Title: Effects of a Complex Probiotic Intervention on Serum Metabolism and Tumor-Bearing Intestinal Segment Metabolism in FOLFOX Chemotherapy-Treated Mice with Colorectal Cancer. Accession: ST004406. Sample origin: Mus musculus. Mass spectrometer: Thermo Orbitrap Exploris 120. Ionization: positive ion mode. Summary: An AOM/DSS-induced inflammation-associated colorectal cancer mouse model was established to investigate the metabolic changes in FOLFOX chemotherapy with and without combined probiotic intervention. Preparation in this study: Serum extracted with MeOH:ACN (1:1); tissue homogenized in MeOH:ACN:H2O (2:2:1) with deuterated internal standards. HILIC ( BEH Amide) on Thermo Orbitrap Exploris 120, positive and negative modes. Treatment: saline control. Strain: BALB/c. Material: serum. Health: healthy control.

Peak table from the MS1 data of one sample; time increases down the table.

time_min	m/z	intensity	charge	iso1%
1.41	452.373	2.0e5	-	-
1.41	1088.749	1.3e5	-	-
1.41	98.096	1.1e5	-	-
1.41	723.531	9.6e4	-	-
1.42	910.073	1.8e5	-	-
1.42	807.563	1.2e5	-	-
1.42	1069.751	1.2e5	-	-
1.43	777.589	2.8e5	-	-
1.43	1116.081	1.8e5	-	-
1.43	176.055	9.3e4	-	-
1.43	279.232	9.1e4	-	-
1.43	600.468	6.8e4	-	-
1.44	428.374	1.7e6	-	-
1.44	226.082	1.1e6	1	12
1.44	1113.088	1.2e5	-	-
1.45	90.410	9.3e5	-	-
1.45	87.044	2.2e5	-	-
1.45	928.074	1.4e5	-	-
1.45	536.165	1.2e5	-	-
1.45	1089.415	1.2e5	-	-
1.45	731.401	1.0e5	-	-
1.45	470.558	9.9e4	-	-
1.46	775.574	8.8e5	1	58
1.46	556.441	8.1e4	-	-
1.48	429.377	4.8e5	1	25
1.48	759.222	1.0e5	-	-
1.49	90.521	8.4e5	-	-
1.49	446.326	2.0e5	-	-
1.49	89.625	1.7e5	-	-
1.49	92.037	1.6e5	-	-
1.49	827.603	1.4e5	1	73
1.49	121.032	1.1e5	-	-
1.49	162.055	8.5e4	-	-
1.49	306.123	7.4e4	-	-
1.50	803.606	2.6e6	1	57
1.50	831.637	5.2e5	1	51
1.50	89.514	3.6e5	-	-
1.50	801.589	2.2e5	1	41
1.50	839.699	2.1e5	1	82
1.50	89.290	1.2e5	-	-
1.51	90.410	2.0e6	-	-
1.51	159.051	1.8e6	-	-
1.51	833.652	9.7e5	-	-
1.51	90.186	8.8e5	-	-
1.51	116.045	6.2e5	-	-
1.51	203.015	2.6e5	-	-
1.51	176.078	2.2e5	-	-
1.51	792.611	1.8e5	-	-
1.51	181.033	1.2e5	-	-
1.51	819.637	1.1e5	-	-
1.51	160.080	8.1e4	-	-
1.51	845.593	8.1e4	-	-
1.51	218.989	7.7e4	-	-
1.52	414.358	2.0e5	-	-
1.52	820.404	1.1e5	-	-
1.52	1193.595	9.9e4	-	-
1.53	90.521	1.3e6	-	-
1.53	89.738	7.7e5	-	-
1.53	89.849	3.9e5	-	-
1.53	1114.085	1.8e5	-	-
1.53	908.743	1.2e5	-	-
1.53	838.681	1.1e5	-	-
1.53	295.226	1.1e5	-	-
1.54	166.072	1.3e6	1	7
1.54	829.619	3.3e5	1	55
1.54	791.605	3.1e5	-	-
1.54	277.216	1.6e5	-	-
1.54	979.413	1.5e5	-	-
1.54	412.342	1.1e5	-	-
1.54	1071.082	8.9e4	-	-
1.54	902.574	6.6e4	-	-
1.54	208.097	6.2e4	-	-
1.55	834.655	5.2e5	-	-
1.55	422.326	3.6e5	1	32
1.55	829.676	1.3e5	-	-
1.55	821.735	8.3e4	-	-
1.56	827.701	7.3e5	1	49
1.56	1088.084	1.7e5	-	-
1.56	822.653	1.4e5	-	-
1.57	835.666	1.6e6	1	49
1.57	90.297	8.1e5	-	-
1.57	793.621	7.2e5	1	57
1.57	271.092	6.1e5	-	-
1.57	825.684	2.9e5	1	65
1.57	126.055	9.4e4	-	-
1.59	398.326	2.3e6	1	25
1.59	90.521	1.8e6	-	-
1.59	851.638	2.8e5	1	66
1.59	849.626	1.4e5	1	54
1.59	724.012	9.2e4	-	-
1.59	1001.075	8.6e4	-	-
1.59	139.123	7.2e4	-	-
1.60	133.072	1.7e6	-	-
1.60	90.186	1.6e6	-	-
1.60	781.621	1.3e6	-	-
1.60	88.853	4.3e5	-	-
1.60	90.633	4.1e5	-	-
1.60	155.054	3.7e5	-	-
1.60	90.066	3.1e5	-	-
1.60	89.962	1.7e5	-	-
